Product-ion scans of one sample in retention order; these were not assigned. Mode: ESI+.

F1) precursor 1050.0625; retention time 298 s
129.0529 100
327.1657 25
632.8126 31
742.2321 23
775.6912 27
785.8287 22
790.4716 25
836.6856 27
884.2124 28
945.9720 22

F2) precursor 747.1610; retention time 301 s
165.0546 31
182.0833 70
258.1489 48
283.1297 100
393.7148 31
550.7244 29
553.8908 30
592.7313 32
653.1797 31
684.0436 36

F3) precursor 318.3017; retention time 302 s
132.1033 100
133.1092 40
150.1153 98
160.9251 36
230.9311 76
269.9194 36
274.2759 72
279.9141 38
287.8644 37
318.3002 54

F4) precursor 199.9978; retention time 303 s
122.9494 28
138.9658 25
140.9603 80
150.9567 26
152.9550 25
156.9620 44
158.9691 71
168.9651 32
174.9803 38
176.9804 100

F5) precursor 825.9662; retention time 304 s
263.1451 21
343.7090 22
429.1950 21
514.7712 26
583.2870 27
644.0261 28
668.8754 26
780.0317 22
822.9952 21
825.9720 100

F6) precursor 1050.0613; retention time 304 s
129.0524 100
130.0548 18
281.1541 18
416.1920 13
527.8074 16
572.2654 14
855.4817 13
897.5419 14
919.0621 20
945.0017 15

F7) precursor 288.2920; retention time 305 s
102.0924 64
120.1003 69
174.8996 35
194.9129 34
194.9324 43
216.9413 36
226.9382 44
256.9066 34
270.2791 36
288.2911 100

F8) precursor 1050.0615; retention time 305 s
129.0531 100
177.1068 20
229.1502 19
344.2959 19
353.2343 20
403.1880 19
829.5798 22
913.9229 22
931.5571 24
1031.0496 19

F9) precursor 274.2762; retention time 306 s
102.0923 73
106.0855 46
134.9404 45
158.9293 65
212.9202 38
215.0372 38
234.9517 100
256.2678 36
257.2619 56
274.2735 94

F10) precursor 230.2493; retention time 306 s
97.9900 100
122.9552 55
135.9461 61
164.9669 63
183.0112 56
186.9354 56
194.9120 76
202.9489 63
209.9517 62
213.9243 53

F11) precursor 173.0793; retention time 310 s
117.9470 37
119.0823 32
124.9760 56
125.9747 47
132.0033 65
133.9786 100
134.9422 59
138.9490 50
142.9819 34
156.9605 61

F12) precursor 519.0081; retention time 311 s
383.9122 38
386.4736 36
394.2046 37
409.1681 100
410.1617 62
422.8526 40
442.4996 80
451.4953 71
480.4886 59
480.9886 40

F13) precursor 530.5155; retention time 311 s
369.3711 50
381.3312 52
406.4768 100
409.1597 71
434.8247 52
446.1439 58
454.8052 52
455.0062 51
462.9926 52
484.9670 57

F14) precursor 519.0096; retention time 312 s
332.9398 32
409.1591 44
411.1970 35
432.5038 42
442.4848 100
451.4935 46
480.4872 71
498.5046 59
507.5046 35
508.0007 33

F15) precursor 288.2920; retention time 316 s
98.9775 30
106.0867 100
166.9410 27
173.0620 25
180.9029 28
209.9055 27
210.9477 28
224.9489 26
234.9392 28
248.9529 32

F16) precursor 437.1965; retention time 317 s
146.0230 30
167.0001 29
263.8882 29
291.0777 30
314.2185 24
325.9825 25
338.2920 27
375.8557 28
395.1987 28
437.1953 100

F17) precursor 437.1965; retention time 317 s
95.0125 31
133.0289 37
261.0830 39
297.9012 40
326.9102 34
357.3946 39
358.8483 35
364.8829 38
367.3734 35
437.1912 100

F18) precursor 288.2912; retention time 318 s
106.0833 82
133.0059 59
185.9141 63
194.9101 100
228.9002 50
229.9039 59
234.8886 54
245.9350 57
256.2690 52
272.1637 61

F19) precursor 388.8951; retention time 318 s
149.0251 84
168.0692 54
297.9940 56
302.6846 61
310.8796 62
321.8776 54
330.3866 92
334.8684 54
335.8622 100
354.8932 55

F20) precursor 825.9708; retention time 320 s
146.0855 29
217.1348 26
235.1134 28
247.1412 25
314.9810 24
538.7961 31
542.7623 34
608.7645 29
664.4226 31
825.9766 100

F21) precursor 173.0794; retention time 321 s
97.9880 25
107.9617 25
115.9731 27
116.9324 37
134.9443 38
134.9802 27
138.9562 28
142.9895 30
152.9520 100
156.9637 26

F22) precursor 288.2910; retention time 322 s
106.0858 39
124.9893 16
174.9075 18
200.9523 16
202.9546 19
227.8626 17
228.9213 17
244.2696 20
270.2830 40
288.2881 100

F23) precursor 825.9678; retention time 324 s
185.1632 34
200.0955 29
261.1634 34
278.1388 39
437.1949 87
572.3225 38
617.7292 34
666.9283 38
692.4861 29
825.9703 100

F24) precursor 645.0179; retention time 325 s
115.0899 47
173.0934 52
182.0701 54
258.1425 48
431.3209 58
437.1929 100
438.1949 64
473.8122 48
481.7817 49
576.2524 49

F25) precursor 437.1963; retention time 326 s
166.0396 4
253.0708 4
269.9135 4
286.8860 4
302.8543 4
303.1205 11
342.0285 4
357.9893 4
374.8455 4
437.1945 100

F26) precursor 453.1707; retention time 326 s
289.1117 49
296.8716 50
336.8914 50
341.9181 54
354.8520 48
364.9095 57
384.8720 62
394.8212 59
433.8583 49
453.1750 100

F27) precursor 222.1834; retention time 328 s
95.0843 33
101.9506 31
134.9437 63
140.9589 80
152.9543 36
158.9690 100
166.9461 50
168.9656 41
176.9813 98
182.9573 36

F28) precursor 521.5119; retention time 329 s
274.1570 54
404.4918 54
415.9160 50
433.4754 52
442.4915 100
451.4923 83
457.5275 52
498.4962 63
507.5107 70
519.2933 66

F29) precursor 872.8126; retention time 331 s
191.0452 42
215.1423 100
249.1664 43
306.1500 42
343.2015 47
644.0032 48
705.1069 48
751.0962 43
787.2072 54
805.3293 42

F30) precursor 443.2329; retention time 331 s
210.0728 19
250.9792 24
275.0639 19
288.8579 20
331.1326 22
332.8635 18
343.1041 19
378.9642 24
390.9711 27
443.2378 100

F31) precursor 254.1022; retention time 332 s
147.1201 74
201.9719 64
203.0219 64
212.9688 95
218.9342 93
221.9235 80
232.9262 65
234.9474 100
236.9447 73
236.9829 98

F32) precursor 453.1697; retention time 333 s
110.9767 91
111.0942 78
239.9976 100
272.9391 82
278.9958 78
288.8884 76
311.1077 76
329.3941 96
407.1712 84
414.8817 78

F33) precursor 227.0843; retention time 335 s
104.0299 64
107.0822 64
111.9770 55
130.9505 58
135.0843 89
136.0459 71
138.9654 100
155.9179 60
184.9710 69
193.9389 58

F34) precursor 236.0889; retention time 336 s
96.0224 24
98.9731 34
107.0859 32
110.9740 34
124.9920 23
129.0377 23
135.0817 100
135.9392 22
140.9841 37
200.9467 32

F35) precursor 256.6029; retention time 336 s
107.0855 32
108.0899 26
110.9740 37
135.0807 100
140.9868 44
156.0446 29
158.0123 30
169.0523 33
216.9259 38
236.9412 27

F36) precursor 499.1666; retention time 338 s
124.9911 75
140.9927 21
143.0049 36
199.9463 20
251.0591 37
277.0780 23
295.0810 23
365.0907 29
437.1976 100
453.1554 39

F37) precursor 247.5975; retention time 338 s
98.9778 64
101.9496 33
107.0867 55
110.9725 50
119.0839 30
134.0293 31
135.0807 100
136.9900 77
140.9818 40
172.0581 31

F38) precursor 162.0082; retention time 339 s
88.9569 20
113.9398 19
117.0560 22
124.9717 21
125.0405 18
133.9789 100
134.0992 32
138.9495 18
142.9847 18
146.0831 18

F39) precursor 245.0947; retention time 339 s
98.9770 36
110.9725 36
135.0799 100
140.9856 42
143.1132 25
147.0348 22
161.0084 25
169.0536 30
195.9145 22
231.9379 37

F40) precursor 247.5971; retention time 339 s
107.0858 100
110.9769 59
123.0434 43
135.0810 92
140.9856 60
144.9260 43
147.0396 43
150.0449 69
156.0426 66
200.9437 77

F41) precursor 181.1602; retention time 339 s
105.0004 47
110.9746 45
115.0002 49
116.9323 45
117.9492 54
120.9530 59
134.9445 58
140.9572 46
158.9722 47
176.9843 100

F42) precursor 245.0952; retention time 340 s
107.0856 58
108.0892 30
110.9745 41
124.9908 28
135.0824 100
140.9857 26
158.9987 38
169.0518 36
191.0362 28
203.0246 36

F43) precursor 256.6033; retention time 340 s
107.0856 85
111.1152 41
135.0816 100
181.0671 44
198.9217 71
216.9279 52
222.9891 52
232.9284 44
234.9399 100
235.9451 43

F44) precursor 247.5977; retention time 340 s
98.9783 11
107.0852 57
110.9757 12
119.0870 10
135.0814 100
140.9869 21
155.0047 10
158.9983 11
198.9653 9
212.9237 11

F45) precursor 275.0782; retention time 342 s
98.9735 31
107.0846 100
135.9531 32
169.0614 31
192.9479 35
198.9367 35
212.9249 45
216.9416 45
230.9129 31
234.9524 55

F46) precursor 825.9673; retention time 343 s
342.2457 36
437.1920 72
438.1964 44
559.0784 33
588.7213 39
608.2589 36
613.7587 31
700.7592 31
735.7399 30
825.9682 100

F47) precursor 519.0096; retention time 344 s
271.1403 40
395.4700 66
433.4786 42
451.4896 46
471.8215 39
480.4771 39
498.4912 100
507.5108 57
508.0025 47
510.0050 49

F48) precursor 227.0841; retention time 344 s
107.0859 84
135.0830 63
138.9656 76
142.0486 53
143.9954 75
160.0452 44
183.9601 50
184.9493 44
184.9702 100
200.9426 51

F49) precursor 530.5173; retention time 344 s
119.0882 100
124.0765 60
129.0558 54
169.0717 58
400.8071 52
442.4900 52
465.9564 56
480.5113 54
489.2848 57
510.0320 69

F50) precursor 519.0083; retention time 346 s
184.0692 57
269.0209 42
306.9898 43
378.1394 50
417.1223 48
438.1968 44
442.4875 100
498.4907 95
507.5071 64
517.2889 45

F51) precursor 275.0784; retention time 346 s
107.0863 48
117.0173 25
134.9425 30
135.0820 100
136.9923 28
154.0473 24
185.0100 26
216.9424 31
225.0265 25
234.9546 30

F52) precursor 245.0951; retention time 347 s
98.9781 38
107.0864 58
128.9856 54
133.0426 33
135.0814 100
140.9866 33
143.0014 29
156.0422 47
191.9209 25
227.0581 25

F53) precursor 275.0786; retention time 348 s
107.0858 86
134.9433 41
135.0820 100
140.9626 43
144.9571 38
169.0510 40
185.0112 38
203.0242 54
215.0664 36
234.9525 51

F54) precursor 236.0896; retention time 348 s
107.0854 45
110.9762 23
119.0856 23
135.0795 100
150.0436 21
173.0070 22
173.9350 19
191.9430 28
198.9289 19
202.9461 19

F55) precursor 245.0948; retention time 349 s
105.0688 18
107.0856 100
110.9751 29
112.9900 18
123.0366 22
124.9921 30
135.0799 87
140.9871 30
169.0533 19
181.0717 21

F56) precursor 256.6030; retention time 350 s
107.0851 61
110.9741 49
123.0403 35
132.0391 35
134.0316 49
135.0794 100
169.0629 33
186.9222 49
216.9336 32
234.9389 39

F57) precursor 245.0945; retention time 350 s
98.9766 24
107.0857 52
110.9767 35
124.9897 37
128.9862 23
135.0813 100
140.9867 42
155.0014 21
156.0442 25
160.0438 20

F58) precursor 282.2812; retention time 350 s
125.0094 65
135.0827 79
157.0506 100
175.9328 59
198.9429 61
199.8450 68
215.8884 94
233.9044 56
251.9104 56
252.2755 59

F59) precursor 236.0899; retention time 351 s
107.0863 45
108.0933 51
110.9740 47
119.0839 46
125.0272 32
135.0809 100
140.9847 45
171.0441 31
196.9186 36
200.9487 33

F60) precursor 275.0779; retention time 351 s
107.0859 67
110.9736 30
124.9913 34
125.9926 28
135.0800 100
141.0447 34
169.0521 47
185.0155 34
211.9856 31
234.9552 50

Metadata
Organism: Homo sapiens
MS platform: maXis
Clinical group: cystic fibrosis
Material: sputum
Extract: ethyl acetate then methanol
Method: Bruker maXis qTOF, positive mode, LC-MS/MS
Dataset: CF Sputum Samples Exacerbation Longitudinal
